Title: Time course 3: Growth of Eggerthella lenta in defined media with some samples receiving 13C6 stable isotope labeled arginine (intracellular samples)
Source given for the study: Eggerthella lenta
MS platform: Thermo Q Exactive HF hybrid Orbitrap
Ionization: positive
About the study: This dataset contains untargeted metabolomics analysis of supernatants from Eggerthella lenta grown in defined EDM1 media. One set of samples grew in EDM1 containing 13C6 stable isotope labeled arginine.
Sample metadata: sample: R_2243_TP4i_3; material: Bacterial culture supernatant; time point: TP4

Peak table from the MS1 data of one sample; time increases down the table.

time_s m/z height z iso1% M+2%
306 214.0637 1.4e5 - - -
306 109.0225 7.2e4 - - -
306 277.8603 5.7e4 - - -
306 345.8944 5.1e4 - - -
306 117.1104 4.4e4 - - -
307 215.1038 1.0e5 - - -
307 198.1950 7.5e4 - - -
307 141.1024 5.7e4 - - -
307 80.0496 4.7e4 - - -
308 143.9592 4.6e5 - - -
308 214.1471 3.5e5 - - -
308 214.0672 2.6e5 - - -
308 198.1768 2.1e5 - - -
308 182.9764 1.4e5 - - -
308 97.5144 1.4e5 - - -
308 464.7230 1.0e5 - - -
308 98.0136 8.4e4 - - -
308 196.2198 7.4e4 - - -
308 141.9901 7.3e4 - - -
308 74.1080 5.8e4 - - -
308 133.9270 4.9e4 - - -
308 77.0389 6.7e5 - - -
308 111.0918 2.1e5 - - -
308 214.0568 9.1e4 - - -
308 202.1434 6.1e4 - - -
308 214.1340 6.0e4 - - -
308 159.0267 5.4e4 - - -
308 89.5068 2.8e5 - - -
308 213.9752 5.8e4 - - -
308 140.9667 5.6e4 - - -
308 181.1335 4.2e4 - - -
309 72.0809 7.5e5 - - -
309 214.0332 3.2e5 - - -
309 141.9281 6.4e4 - - -
309 74.0848 5.8e4 - - -
309 224.9885 4.9e4 - - -
309 129.0659 4.5e4 - - -
310 183.9851 1.2e5 - - -
310 77.0374 9.8e4 - - -
310 196.1199 7.3e4 - - -
310 200.0743 4.9e4 - - -
310 357.8239 4.5e4 - - -
310 313.9289 4.4e4 - - -
310 215.1510 4.3e4 - - -
310 83.0604 1.2e5 - - -
310 137.0459 4.3e4 - - -
311 196.1804 2.1e5 - - -
311 300.8975 4.7e4 - - -
312 85.0761 6.9e5 - - -
312 107.0703 1.0e5 - - -
312 214.0618 9.9e4 - - -
312 77.9989 9.0e4 - - -
312 214.1261 5.5e4 - - -
312 215.1045 1.1e5 - - -
312 214.1296 7.1e4 - - -
312 209.0922 5.9e4 - - -
313 214.1450 2.8e5 - - -
313 213.1971 6.0e4 - - -
313 196.1501 4.9e4 - - -
313 193.9298 4.4e4 - - -
314 99.0138 1.4e5 - - -
314 144.1384 4.6e4 - - -
314 241.2281 4.6e4 - - -
314 77.0389 6.5e5 - - -
314 102.0914 6.0e5 - - -
314 256.1003 8.7e4 - - -
314 124.0758 4.4e4 - - -
315 318.8867 1.2e5 - - -
315 246.2426 5.6e4 - - -
315 343.2119 4.7e4 - - -
316 143.9592 3.6e5 - - -
316 73.0649 3.2e5 - - -
316 198.1768 2.4e5 - - -
316 196.1791 1.7e5 - - -
316 127.0867 5.9e4 - - -
317 182.9761 1.3e5 - - -
317 320.2067 1.0e5 - - -
317 197.1677 9.3e4 - - -
317 246.2061 5.1e4 - - -
317 276.1269 4.5e4 - - -
317 231.1030 4.5e4 - - -
317 181.1700 4.3e4 - - -
317 214.0301 2.6e5 - - -
318 214.0339 3.1e5 - - -
318 234.1152 6.7e4 - - -
318 77.0389 6.9e5 - - -
318 214.1388 6.5e4 - - -
319 214.0705 3.9e5 - - -
319 143.9592 3.3e5 - - -
319 148.0970 1.8e5 - - -
319 215.1045 1.1e5 - - -
319 197.1679 9.0e4 - - -
319 219.0481 6.8e4 - - -
319 101.0962 6.1e4 - - -
319 437.7966 4.7e4 - - -
319 168.9198 4.5e4 - - -
319 184.1336 4.4e4 - - -
319 214.1120 2.4e5 - - -
319 198.1598 5.9e4 - - -
319 505.7497 4.8e4 - - -
320 60.0446 7.3e5 - - -
320 92.0370 4.7e5 - - -
320 313.1434 5.8e4 - - -
320 202.1434 5.0e4 - - -
320 140.9666 4.4e4 - - -
321 125.0904 7.4e4 - - -
322 196.1554 8.7e4 - - -
322 227.2196 4.6e4 - - -
322 73.0842 4.3e4 - - -
322 302.1964 1.9e5 - - -
322 99.0137 6.8e4 - - -
322 78.0422 5.7e4 - - -
323 196.1613 2.1e5 - - -
323 89.5068 2.0e5 - - -
323 217.0980 7.3e4 - - -
323 141.9687 4.9e4 - - -
323 200.0744 4.6e4 - - -
324 60.0446 7.4e5 - - -
324 258.1703 5.9e5 1 11 -
324 562.3432 5.8e4 - - -
324 127.0867 5.5e4 - - -
325 98.9842 1.3e5 - - -
325 141.1024 4.2e4 - - -
325 127.0728 2.2e5 - - -
325 197.1682 8.5e4 - - -
325 97.0761 7.4e4 - - -
325 196.2203 7.2e4 - - -
325 585.3750 6.6e4 - - -
325 241.2280 5.1e4 - - -
325 173.1284 4.7e4 - - -
326 143.9592 3.1e5 - - -
326 293.1908 1.5e5 2 39 -
326 141.9525 1.4e5 - - -
326 112.9559 1.0e5 - - -
326 213.2083 9.6e4 - - -
326 392.2465 7.9e4 - - -
326 85.1323 5.9e4 - - -
326 84.0445 5.2e4 - - -
326 140.9666 4.3e4 - - -
326 131.1181 3.3e5 - - -
326 141.9835 1.4e5 - - -
327 226.0901 1.9e5 - - -
327 198.1958 8.0e4 - - -
327 231.1301 6.9e4 - - -
327 233.1219 5.5e4 - - -
328 77.0389 6.8e5 - - -
328 300.1265 1.9e5 - - -
328 99.0138 9.9e4 - - -
328 214.0599 9.8e4 - - -
328 214.1359 4.7e4 - - -
328 214.1471 3.5e5 - - -
328 214.1223 9.5e4 - - -
328 371.3160 5.8e4 - - -
328 126.0550 5.2e4 - - -
328 214.0414 5.1e4 - - -
328 213.9676 4.8e4 - - -
328 213.9733 4.8e4 - - -
329 72.0809 7.3e5 - - -
329 134.0813 2.3e5 - - -
329 76.0758 2.3e5 - - -
329 197.1678 9.1e4 - - -
329 214.1446 2.3e5 - - -
329 213.2127 1.6e5 - - -
329 182.9759 1.2e5 - - -
329 145.0973 1.1e5 - - -
329 196.1868 7.3e4 - - -
329 158.0196 5.9e4 - - -
329 193.9298 5.3e4 - - -
329 286.1587 5.3e4 - - -
329 227.2196 4.3e4 - - -
331 214.1087 3.6e5 - - -
331 214.0672 2.4e5 - - -
331 214.1193 1.2e5 - - -
332 138.0915 4.8e5 1 8 -
332 271.1781 4.9e4 - - -
332 78.0422 4.4e4 - - -
332 142.0039 1.9e5 - - -
332 100.9321 1.5e5 - - -
332 293.1909 1.3e5 2 29 -
332 214.0569 7.7e4 - - -
332 196.1186 7.5e4 - - -
332 182.9776 7.0e4 - - -
332 306.1911 5.0e4 - - -
333 214.9720 1.5e5 - - -
333 214.1257 6.5e4 - - -
333 245.2010 5.4e4 - - -
333 110.0602 4.6e4 - - -
334 120.0656 2.0e5 - - -
334 141.9530 8.5e4 - - -
334 196.1836 8.3e4 - - -
334 98.0602 5.8e4 - - -
334 91.0543 5.8e4 - - -
334 214.2115 5.4e4 - - -
334 220.1703 5.3e4 - - -
335 77.0389 6.9e5 - - -
335 196.1804 2.1e5 - - -
335 90.0914 1.9e5 - - -
335 214.1156 1.5e5 - - -
335 215.1049 1.2e5 - - -
335 434.7805 1.2e5 2 63 -
335 419.3158 8.3e4 - - -
335 197.1682 8.0e4 - - -
335 215.1043 1.2e5 - - -
335 198.1950 8.3e4 - - -
335 198.1959 8.2e4 - - -
335 355.8766 5.3e4 - - -
335 158.0353 5.1e4 - - -
336 184.1814 4.2e4 - - -
336 146.1177 9.8e4 - - -
336 210.1245 9.2e4 - - -
336 228.2320 5.3e4 - - -
336 606.3697 5.1e4 2 62 -
337 148.0428 2.4e5 - - -
337 99.0137 5.2e4 - - -
337 437.7966 4.2e4 - - -
338 60.0575 2.1e5 - - -
338 214.9774 9.4e4 - - -
338 197.1680 8.8e4 - - -
338 77.0389 6.6e5 - - -
338 198.1769 2.9e5 - - -
338 214.0345 2.7e5 - - -
338 182.9949 8.0e4 - - -
338 214.1225 7.6e4 - - -
338 96.9612 6.7e4 - - -
338 223.0544 5.2e4 - - -
338 412.7673 4.9e4 - - -
339 60.0639 3.4e5 - - -
339 231.1300 6.9e4 - - -
339 196.1210 5.8e4 - - -
339 200.0747 4.6e4 - - -
339 99.0917 4.1e4 - - -
339 99.0137 5.5e4 - - -
340 214.0278 9.6e4 - - -
340 198.1975 9.4e4 - - -
340 131.0948 7.2e4 - - -
340 127.1231 5.2e4 - - -
340 256.1005 1.1e5 - - -
342 214.1121 3.2e5 - - -
342 214.0637 1.6e5 - - -
342 141.9522 8.9e4 - - -
342 584.3570 6.7e4 - - -
342 77.0389 7.0e5 1 7 -
342 104.1071 4.3e5 - - -
342 143.9592 2.2e5 - - -
342 279.1820 1.5e5 - - -
342 159.0267 5.5e4 - - -
343 60.0446 5.4e5 - - -
343 141.9653 7.8e4 - - -
343 366.7982 4.7e4 - - -
343 75.0999 6.6e5 - - -
343 90.0551 3.8e5 - - -
343 314.8500 9.1e4 - - -
343 350.1447 7.0e4 - - -
343 89.0598 6.7e4 - - -
343 99.0138 4.7e4 - - -
344 214.0311 3.4e5 - - -
344 214.0705 3.2e5 - - -
344 196.1592 2.1e5 - - -
344 231.1029 7.2e4 - - -
344 196.1179 6.6e4 - - -
345 241.2040 4.7e5 2 35 -
345 198.1769 2.6e5 - - -
345 182.9759 7.6e4 - - -
345 112.0507 7.5e4 - - -
345 218.0911 5.3e4 - - -
345 178.0353 4.8e4 - - -
345 196.1615 2.1e5 - - -
345 226.0905 1.2e5 - - -
345 197.1679 8.8e4 - - -
345 200.0743 6.5e4 - - -
347 214.0673 2.1e5 - - -
347 100.9322 1.0e5 - - -
347 214.2105 5.4e4 - - -
347 213.9735 4.5e4 - - -
347 196.1790 1.9e5 - - -
348 254.2232 6.9e4 - - -
348 152.0707 6.4e4 - - -
349 60.0570 2.5e5 - - -
349 215.1051 1.4e5 - - -
349 214.9777 1.1e5 - - -
349 213.2071 8.7e4 - - -
349 240.2068 6.4e4 - - -
349 158.0813 5.0e4 - - -
349 196.1900 4.2e4 - - -
350 75.0999 6.2e5 - - -
350 196.2198 6.7e4 - - -
350 220.1809 6.5e4 - - -
350 221.1284 5.5e4 - - -
350 188.1287 5.2e4 - - -
351 72.0809 7.1e5 - - -
351 77.0389 7.0e5 - - -
351 196.1800 2.2e5 - - -
351 140.9959 1.4e5 - - -
351 214.1264 1.1e5 - - -
351 198.1959 1.0e5 - - -
351 231.1301 7.6e4 - - -
351 446.2598 7.4e4 - - -
351 182.9949 6.8e4 - - -
351 157.0974 6.2e4 - - -
351 209.0922 4.6e4 - - -
351 214.0568 9.9e4 - - -
351 294.1734 5.6e4 - - -
352 402.2336 9.5e4 - - -
352 197.1680 9.1e4 - - -
352 237.1601 5.0e4 - - -
352 198.1736 4.9e4 - - -
352 182.9753 4.6e4 - - -
353 222.1489 3.0e5 1 14 -
353 196.1533 5.9e4 - - -
353 324.1841 4.6e4 - - -
353 235.1189 4.9e5 - - -
353 143.9593 1.7e5 - - -
353 150.0584 1.3e5 - - -
354 112.0506 2.5e5 - - -
354 358.2073 1.2e5 - - -
354 74.0940 1.0e5 - - -
355 186.1129 9.9e4 - - -
356 60.0446 4.8e5 - - -
356 92.0370 3.6e5 - - -
356 70.0652 3.5e5 - - -
356 144.0656 1.8e5 - - -
356 194.1387 4.7e4 - - -
356 161.0922 2.8e5 - - -
356 314.1811 2.4e5 1 14 -
356 297.1546 4.4e4 - - -
357 214.1124 2.9e5 - - -
357 198.1958 8.8e4 - - -
357 154.1088 7.7e4 - - -
357 118.0677 5.2e4 - - -
357 228.2329 5.1e4 - - -
357 196.1895 5.1e4 - - -
357 143.1180 4.7e4 - - -
358 196.2210 6.3e4 - - -
358 172.1194 1.1e5 - - -
358 225.1594 8.6e4 - - -
358 74.1081 5.4e4 - - -
359 196.1587 1.8e5 - - -
359 216.1599 4.9e4 - - -
359 322.1941 4.4e4 - - -
360 159.1493 6.6e4 - - -
361 60.0644 3.2e5 - - -
361 214.0302 2.6e5 - - -
361 196.1176 5.5e4 - - -
361 60.0576 1.2e5 - - -
361 76.0394 7.4e4 - - -
362 60.0640 3.5e5 - - -
362 196.1593 2.0e5 - - -
362 158.0240 1.2e5 - - -
362 196.1835 1.0e5 - - -
362 213.9763 4.8e4 - - -
363 213.2120 1.7e5 - - -
363 265.1773 9.5e4 - - -
363 273.2072 6.9e4 - - -
363 100.0779 4.4e4 - - -
363 213.9729 4.3e4 - - -
363 88.0758 2.8e5 - - -
363 90.0915 1.1e5 - - -
363 258.1270 8.1e4 - - -
363 132.1132 6.3e4 - - -
364 77.0390 7.0e5 1 8 -
364 224.1283 4.0e5 - - -
364 214.0331 3.1e5 - - -
364 237.1602 1.8e5 - - -
364 231.1301 6.7e4 - - -
364 196.1519 5.7e4 - - -
364 207.1128 4.3e4 - - -
365 214.1224 9.5e4 - - -
365 72.0809 7.3e5 - - -
365 223.0543 4.7e4 - - -
366 214.0586 8.3e4 - - -
366 77.0389 6.4e5 - - -
366 235.1187 1.0e5 - - -
366 196.2179 5.3e4 - - -
367 214.1444 2.6e5 - - -
367 242.1757 9.5e4 - - -
367 200.0744 4.7e4 - - -
367 228.2323 4.3e4 - - -
368 362.7593 2.1e5 2 42 -
368 214.0283 1.5e5 - - -
368 214.9773 9.2e4 - - -
368 214.2120 5.0e4 - - -
369 140.0899 5.0e5 1 7 -
369 256.8511 2.0e5 3 41 -
370 120.1018 5.0e5 - - -
370 384.7724 4.7e5 2 53 -
370 214.0636 1.3e5 - - -
370 336.5683 5.4e4 - - -
370 211.1442 3.3e5 - - -
370 351.2436 2.0e5 3 54 -
370 98.0714 1.8e5 - - -
370 526.3614 9.3e4 2 77 -
370 233.1219 5.9e4 - - -
370 74.1084 4.9e4 - - -
371 214.1480 2.9e5 - - -
371 137.0459 2.2e5 - - -
371 142.0039 1.9e5 - - -
371 269.0886 8.8e4 - - -
371 214.1325 4.8e4 - - -
371 135.1018 4.3e4 - - -
371 441.3323 4.2e4 - - -
